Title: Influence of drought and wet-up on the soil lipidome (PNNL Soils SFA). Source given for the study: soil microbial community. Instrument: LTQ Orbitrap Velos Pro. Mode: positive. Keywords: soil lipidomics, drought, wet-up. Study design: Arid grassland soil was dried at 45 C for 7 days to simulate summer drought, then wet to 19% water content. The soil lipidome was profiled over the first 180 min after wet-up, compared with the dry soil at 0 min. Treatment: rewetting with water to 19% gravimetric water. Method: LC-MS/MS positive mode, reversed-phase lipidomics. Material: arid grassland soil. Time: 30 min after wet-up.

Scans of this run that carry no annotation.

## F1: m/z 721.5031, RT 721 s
strong (>30%): 703.5333
medium (5-30%): 702.5942 685.5646 665.5209 653.3802 637.3541 619.4274 581.3530
weak (<5%): 704.4035 686.4424 677.5755 675.6497 663.6291 652.7054 635.4847 597.4461 585.3042 569.3763 563.3353 513.2684 443.2838 427.4637

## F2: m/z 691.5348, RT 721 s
strong (>30%): 578.4752
medium (5-30%): 673.5489 560.4618 447.3941 358.2624 245.1726
weak (<5%): 663.5362 550.5556 465.3536 227.1476

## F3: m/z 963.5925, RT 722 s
strong (>30%): 935.5959 892.5933 761.4312 513.2239
medium (5-30%): 945.6322 891.9454 874.5269 779.4657 632.3348 614.3701 495.2497 469.3478 451.3275 424.1340 311.0529 283.0535
weak (<5%): 918.6649 834.5733 816.5213 800.6702 653.4534 540.3043

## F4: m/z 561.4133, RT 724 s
strong (>30%): 177.0165
medium (5-30%): 543.4412 144.9747
weak (<5%): 542.5985 493.3670 367.3451 194.9579

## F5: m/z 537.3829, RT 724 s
strong (>30%): 537.3848 413.2579 345.1956 344.1929 278.1461
medium (5-30%): 519.3744 469.3202 468.3182 467.3441 412.2560 401.2582 399.2452 395.2471 394.2436 347.2105 343.1908 342.2128 341.2097 279.1491 277.1428 222.0844 221.0807

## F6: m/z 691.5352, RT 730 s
strong (>30%): 578.4163
medium (5-30%): 673.5117 560.4522 447.3623 358.2597 245.1363
weak (<5%): 663.5183 579.0857 550.3542 465.4116 227.1110

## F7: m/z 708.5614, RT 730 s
strong (>30%): 708.5581 690.4448
medium (5-30%): 691.4892 673.5652 672.5969 663.4891 652.4174 650.5574 640.3597
weak (<5%): 680.6846 676.5275 662.5853 654.5682 639.4364 624.3996 620.5267 607.4157 568.3250 562.4506 546.3374 346.1832

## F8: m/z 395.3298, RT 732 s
strong (>30%): 395.3319
medium (5-30%): 377.3192 311.2359 293.2253 159.1163
weak (<5%): 335.2726 325.2518 307.2409 269.2255 269.1894 253.1938 251.1785 213.1635 199.1478 173.1321 161.1318 147.1164 145.1008 133.1008 123.1164 109.1006 95.0850

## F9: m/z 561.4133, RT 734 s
strong (>30%): 543.4374 177.0060
medium (5-30%): 493.3744 144.9502
weak (<5%): 544.4595 542.6147 525.2845 517.4573 499.4522 367.4216 194.9965

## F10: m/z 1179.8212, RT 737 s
strong (>30%): 1161.7827
medium (5-30%): 1171.8363 1162.8240 1147.9222 1144.1090 1136.5231 1135.6638 1121.8425 1119.8988 1110.0889 1103.9148 1095.8314 1041.8184 923.5760 869.6775 859.5814 853.3335 827.5259 676.4548 627.3517 535.0297 427.3452

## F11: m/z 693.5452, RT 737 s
strong (>30%): 693.5366 580.4848
medium (5-30%): 675.5860 674.8130 579.4913
weak (<5%): 676.5746 665.6537 657.6046 578.6599 562.5256 561.4794 560.5156 449.4484 448.4412

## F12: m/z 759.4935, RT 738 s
strong (>30%): 485.2958
medium (5-30%): 741.6361 740.7755 723.6344 701.6526 623.5594 567.3588 553.3533 349.2890 275.1969 257.1717
weak (<5%): 703.4399 691.4617 683.6116 665.6234 605.4634 541.3794 487.4238 467.2653 211.0026 201.1353

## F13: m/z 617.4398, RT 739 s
strong (>30%): 176.9637
medium (5-30%): 599.4780 251.0125 144.9375
weak (<5%): 598.6892 581.5547 549.3365 543.3560

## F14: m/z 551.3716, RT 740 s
strong (>30%): 533.2780
medium (5-30%): 483.3535 483.2971 465.2954 427.2826 427.2389 409.2338 359.2112 358.2086 357.2045 343.2163 342.2140 293.1396 292.1625 291.1584 277.1428
weak (<5%): 426.2675 401.2311 347.1869 341.1747 339.1937 135.1164

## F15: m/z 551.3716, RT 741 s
strong (>30%): 533.3494 483.3627
medium (5-30%): 495.3342 482.4865 481.3815 465.3469 427.2906 425.2777 415.2583 347.2139
weak (<5%): 515.3984 469.4340 467.4520 426.2919 414.3607 411.4077 409.2671 359.2571 357.2134 343.2339 342.2343

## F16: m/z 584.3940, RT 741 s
strong (>30%): 567.3915 566.4839 516.4072 499.2974
medium (5-30%): 565.4364 549.3997 548.4842 515.3984 498.3818 479.2959 461.3699 460.3110 443.3209 411.2473 393.2438
weak (<5%): 542.4012 541.4387 538.4252 417.3128 379.1652 343.2449 332.2617

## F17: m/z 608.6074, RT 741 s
strong (>30%): 282.2286
medium (5-30%): 591.4948 590.4960 550.4081 327.3207 283.2423
weak (<5%): 572.5212 549.4562 240.2481 198.1841

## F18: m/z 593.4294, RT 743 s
strong (>30%): 575.5245 535.3926
medium (5-30%): 574.7509 557.5358 525.3918
weak (<5%): 576.4911 537.2527 536.0276 533.5395 469.4364 467.3323

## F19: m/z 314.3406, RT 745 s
strong (>30%): 296.2774
medium (5-30%): 297.2545

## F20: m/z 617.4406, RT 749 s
strong (>30%): 599.4316 176.9845
medium (5-30%): 549.2949 250.9922 144.9416
weak (<5%): 581.4858 561.3143 543.4049 531.4229 493.3016 481.3181 425.3178 423.2689

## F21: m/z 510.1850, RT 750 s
strong (>30%): 239.0754 238.0793 237.0786
weak (<5%): 313.0939

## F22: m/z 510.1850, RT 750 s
strong (>30%): 461.0816
medium (5-30%): 239.0023 237.9913 237.0175
weak (<5%): 492.4941 313.0472

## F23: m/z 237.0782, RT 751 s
strong (>30%): 219.1054 195.0476
medium (5-30%): 220.0892 218.0621 209.1482 207.0507 201.1811 181.2173 160.1340 137.0366 125.1380
weak (<5%): 190.9536 158.9335 135.0298 127.0652 123.1081 118.1036 111.1041 106.9903

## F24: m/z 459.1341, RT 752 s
strong (>30%): 237.0788
medium (5-30%): 355.0695 281.0506 221.0842 163.0603
weak (<5%): 299.0611 285.0093 266.9987 239.0944 149.0448

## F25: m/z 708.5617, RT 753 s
strong (>30%): 708.5602 690.5742
medium (5-30%): 691.5221 689.7377 673.5266 672.6224 663.5364 650.4822 640.3625
weak (<5%): 680.4952 676.5586 664.4394 662.8649 652.4309 649.5054 648.5547 624.3774 620.4969 606.2432 568.3289 548.4123 411.2573

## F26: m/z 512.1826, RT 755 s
strong (>30%): 239.0754 237.0787
medium (5-30%): 241.0719 240.0757 238.0792

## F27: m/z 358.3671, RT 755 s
strong (>30%): 340.2509 236.1455 227.0321
medium (5-30%): 341.1518 339.2668 326.2624 302.1386 301.1301 287.1172 276.2369 275.1107 274.1287 273.0574 238.1130 237.1561 235.0087 233.9980 199.0124
weak (<5%): 343.8973 316.2293 268.8834 222.0992

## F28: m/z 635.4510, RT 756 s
strong (>30%): 617.4429 567.3250
medium (5-30%): 618.4169 599.4801 579.4201 577.4675 511.3371 499.3888
weak (<5%): 607.3437 603.3482 565.4479 551.4399 549.4730 547.3987 537.4354 533.2670 509.3346 477.2307 431.1452 423.2884 409.2508 311.0627

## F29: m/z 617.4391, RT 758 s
strong (>30%): 176.9839
medium (5-30%): 251.0139 144.9800
weak (<5%): 599.4388 543.4277 423.4297

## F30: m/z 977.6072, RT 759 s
strong (>30%): 959.7242 949.6648 906.6001 775.5323 582.3192 513.3101
medium (5-30%): 958.9528 892.6573 888.5544 793.4933 646.4512 628.4613 527.3000 495.2956 483.3640 465.4174 424.2500 311.2233 283.0843
weak (<5%): 830.6221 779.5426 314.3549

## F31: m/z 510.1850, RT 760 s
strong (>30%): 461.0647
medium (5-30%): 239.0261 237.9890 237.0075
weak (<5%): 313.0617

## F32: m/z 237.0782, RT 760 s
strong (>30%): 219.1685
medium (5-30%): 218.0839 207.1002 201.1601 195.0045 190.9436 165.1909 147.0788 123.0350 113.1438 109.1477 89.0834
weak (<5%): 175.9385 149.1444

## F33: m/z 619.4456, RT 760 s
strong (>30%): 619.4460 178.0575 177.0541
medium (5-30%): 179.0595 145.0281
weak (<5%): 196.0683 195.0647 146.0313

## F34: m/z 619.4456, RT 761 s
strong (>30%): 601.5294 178.0308 177.0539
medium (5-30%): 563.4802 551.4139 545.4654 252.0606 251.0200 179.0248 145.9873 144.9686
weak (<5%): 583.5838 561.4465 495.3807 425.3889 424.3929 343.2088 253.1160 147.0710

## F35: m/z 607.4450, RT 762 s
strong (>30%): 590.5197 550.4592
medium (5-30%): 589.5206 552.4231 549.6735
weak (<5%): 591.4959 572.5747 551.3349 548.8643 354.2716 352.3401 282.2684

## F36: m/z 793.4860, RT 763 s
strong (>30%): 775.6387 617.5110 311.0637 177.0019
medium (5-30%): 776.7933 757.6671 737.5412 733.5837 725.5905 719.6162 669.5867 659.5795 599.5419 353.0849
weak (<5%): 761.7287 735.6271 701.5042 677.5875 465.4799 409.1799 351.2619

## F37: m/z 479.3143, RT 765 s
strong (>30%): 461.3383
medium (5-30%): 460.6834 451.3415 443.3296 423.2540 419.3214 411.2329 395.2376 377.1969 357.1846
weak (<5%): 462.2903 437.3430 433.2930 409.1990 405.2943 397.2548 355.2402 343.2391 341.2091 339.1948 325.1982 289.0575

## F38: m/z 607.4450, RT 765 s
strong (>30%): 571.4559 357.2049 353.2541 352.2509 335.2436 334.2402
medium (5-30%): 593.2365 589.4675 495.2689 481.3259 439.2030 425.2674 341.2105 339.2370 338.2361 321.2272 320.2259 291.1582 285.1464 235.0968 124.0061 109.1001

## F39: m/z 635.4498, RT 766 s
strong (>30%): 617.4794
medium (5-30%): 618.4683 599.4871 577.5010 567.4493
weak (<5%): 591.5474 581.5881 579.4116 575.4175 551.4747 549.5537 547.4778 533.3121 511.3874 509.5109 499.4468 431.0451 409.2858 292.9997

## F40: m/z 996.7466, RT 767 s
strong (>30%): 979.6929 978.6954
medium (5-30%): 977.7524 968.5699 965.6656 964.5265 961.8052 960.7681 951.3919 928.6757 278.0597
weak (<5%): 953.7560 952.5478 943.9283 936.5348 929.6985 897.7763 873.7420 872.6655 860.8774 718.3975 568.4079

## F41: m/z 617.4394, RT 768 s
strong (>30%): 176.9917
medium (5-30%): 599.5107 251.0349 144.9590
weak (<5%): 543.4410

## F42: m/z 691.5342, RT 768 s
strong (>30%): 673.5756 592.4817 578.4504
medium (5-30%): 672.6791 663.5344 560.4653 461.3789 344.2625 231.1457
weak (<5%): 674.5165 655.6256 633.5255 623.3861 574.5299 479.4300 447.4292 358.2616 245.1478 227.1402 213.1010

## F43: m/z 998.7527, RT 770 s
strong (>30%): 980.7126
medium (5-30%): 981.7106 979.7271 966.6379 962.8373 954.7298 953.7864 939.7029 938.6345 930.6331 929.5464 720.2903
weak (<5%): 968.8431 965.8218 955.7129 952.8413 940.6713 918.8563 852.3057 719.3757 687.6350 685.3513

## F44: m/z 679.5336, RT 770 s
strong (>30%): 566.4275
medium (5-30%): 679.5330 661.5641 548.4282 435.3349 358.2333 245.1011
weak (<5%): 662.4594 660.6653 651.4988 567.1367 538.4553 453.2915 227.1126

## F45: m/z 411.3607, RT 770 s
strong (>30%): 393.2799 289.0711
medium (5-30%): 394.2025 392.3712 383.3453 375.3681 355.1411 341.1878 327.1975 275.1992 271.1471
weak (<5%): 319.2979 309.2029 298.9459 287.2109 285.1578 281.2244 257.0926 253.1822 189.0667 163.2066 157.0693

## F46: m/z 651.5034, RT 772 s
strong (>30%): 538.4137
medium (5-30%): 633.5420 520.4223 449.3864 316.2040 203.0938
weak (<5%): 623.5117 583.4282

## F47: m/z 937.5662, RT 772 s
strong (>30%): 659.2703 641.2599 599.2488 572.2617 571.2540
medium (5-30%): 937.5616 919.5553 850.5599 833.5563 658.2606 640.2517 615.2805 581.2385 555.2592 537.2488
weak (<5%): 613.2655 600.2593 554.2510 528.2726 526.2591 404.1964

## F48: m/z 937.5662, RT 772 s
strong (>30%): 919.6362 659.3409
medium (5-30%): 658.5314 571.3242
weak (<5%): 920.6389 905.6281 901.6970 893.7538 660.3893 641.3575 615.3369

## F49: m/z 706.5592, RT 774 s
strong (>30%): 688.6608 687.6589
medium (5-30%): 689.6539 670.6851 669.7421 593.6111 427.4355
weak (<5%): 638.4852

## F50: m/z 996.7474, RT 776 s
strong (>30%): 978.7731
medium (5-30%): 979.6623 978.0170 965.8043 965.1115 961.8010 960.8189 953.9651 952.9019 951.7203 943.7288 938.6440 933.7729 928.6924 927.4415 920.8015 910.7998 718.4207 620.4786
weak (<5%): 942.8967 924.7752 719.3534

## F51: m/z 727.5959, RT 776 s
strong (>30%): 709.6194 646.5766
medium (5-30%): 710.6146 708.6646 691.6511 678.6251 628.5755 606.5635 578.5887 498.3963 373.3482 372.3596 250.1460
weak (<5%): 695.7099 681.5772 564.5587 538.5040 524.6161 470.4036 386.3890 292.2523 252.1486

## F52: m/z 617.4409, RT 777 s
strong (>30%): 599.5221 177.0100
medium (5-30%): 598.7734 581.4724 549.3768 251.0604 144.9590
weak (<5%): 561.3854 543.4547 493.3261 481.3278 423.3269

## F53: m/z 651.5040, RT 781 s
strong (>30%): 538.4025
medium (5-30%): 633.4781 583.3709 520.4723 449.3786 316.2072 203.0909
weak (<5%): 623.5359

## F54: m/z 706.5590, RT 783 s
strong (>30%): 688.5599 687.5876 593.5048 592.4662
medium (5-30%): 689.4821 678.5652 671.6343 670.6223 648.5765 638.4563 575.4930 574.4894 565.5325 452.4137 359.2591 245.0976
weak (<5%): 669.6777 660.6309 646.5741 462.4528 461.4376 358.3173

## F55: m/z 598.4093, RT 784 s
strong (>30%): 581.4111 580.5663 513.3339
medium (5-30%): 579.5536 563.5537 562.5820 516.5286 495.2028 479.3602 461.2504 411.2881 393.2114 332.1805
weak (<5%): 553.4530 552.4069 537.4696 530.4216 445.3312 443.4010 435.3820 417.3334 343.2871

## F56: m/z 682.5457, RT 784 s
strong (>30%): 664.6002
medium (5-30%): 682.5397 665.4794 663.7745 654.4984 646.7214 569.4896
weak (<5%): 650.4452 647.5966 645.9327 637.5894 624.4883 614.4283 580.4545 568.4933 535.4991 357.3793

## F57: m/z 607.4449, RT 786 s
strong (>30%): 589.4568 549.3433
medium (5-30%): 588.4607 561.4427 551.3416
weak (<5%): 590.4804 571.4385 565.5011 560.4659 550.1155 547.6902 481.3614 353.3148

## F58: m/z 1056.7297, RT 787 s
strong (>30%): 1038.7285 661.4075 643.4079
medium (5-30%): 592.3553
weak (<5%): 1039.5087 891.7895 873.7257 679.4183 662.0886 625.3474

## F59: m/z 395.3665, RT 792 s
strong (>30%): 377.3100
medium (5-30%): 367.2352 359.3124 339.2717 325.2333 311.1982 299.2993 297.2034 283.1641 269.2508 255.1323 247.1684 241.0780 227.1826 215.0962 213.0739 187.0930 173.0767 159.0529 147.0603 145.0316 133.1249

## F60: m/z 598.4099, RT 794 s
strong (>30%): 581.4344 580.5217 516.4987 332.2063
medium (5-30%): 579.5208 563.4203 562.5785 553.3938 513.3951 512.6984 495.2680 479.3113 461.3326 443.4251 417.3301 411.2235 393.2278 343.1758 284.3369 250.2443
weak (<5%): 530.4326 441.5064

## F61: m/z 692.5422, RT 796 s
strong (>30%): 674.5981 593.5005 592.5442
medium (5-30%): 675.4169 673.5652 664.5289 656.5004 579.5070 575.4680 574.5381 476.3943 475.4121 217.0552
weak (<5%): 657.3197 591.8992 578.3643 331.1911 330.2165 218.0861

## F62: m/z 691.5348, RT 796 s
strong (>30%): 592.4512
medium (5-30%): 673.5865 578.5297 574.4888 475.4282 330.2828 217.1170
weak (<5%): 674.5983 672.6689 663.4966 655.5765 593.0524 213.1130

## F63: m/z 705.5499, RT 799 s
strong (>30%): 592.4571
medium (5-30%): 687.6110 686.7897 574.4720 461.4898 358.2370 245.1555
weak (<5%): 677.5754 669.6268 564.5380 479.4385 227.0940
